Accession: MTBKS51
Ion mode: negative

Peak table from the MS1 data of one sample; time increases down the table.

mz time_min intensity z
112.985 11.28 1.1e1 -
118.988 11.28 1.0e1 -
125.927 11.29 1.4e1 -
207.833 11.29 9.1e0 -
217.862 11.29 7.1e0 -
118.933 11.30 1.2e1 -
171.882 11.31 6.2e0 -
145.932 11.31 8.3e0 -
340.206 11.31 7.1e0 -
170.838 11.32 2.5e1 -
176.833 11.32 7.1e0 -
179.840 11.33 9.1e0 -
162.982 11.34 1.1e1 -
143.864 11.35 1.1e1 -
337.204 11.35 9.1e0 -
218.858 11.35 9.1e0 -
127.871 11.36 2.1e1 -
405.265 11.37 3.5e1 -
199.845 11.37 1.1e1 -
195.808 11.38 3.2e1 -
168.836 11.38 2.1e1 -
123.908 11.38 6.1e0 -
170.833 11.39 2.9e1 -
134.891 11.39 2.8e1 -
164.831 11.39 8.3e0 -
199.803 11.40 2.1e1 -
129.871 11.40 5.1e0 -
485.288 11.41 9.6e0 -
144.919 11.41 8.6e0 -
272.794 11.41 5.1e0 -
127.869 11.42 2.0e1 -
153.877 11.42 7.1e0 -
297.149 11.42 2.9e1 -
266.152 11.43 2.3e1 -
117.926 11.44 2.6e1 -
182.862 11.45 7.1e0 -
197.806 11.46 4.5e1 -
160.841 11.46 4.2e1 -
174.822 11.46 7.1e0 -
135.893 11.47 8.1e0 -
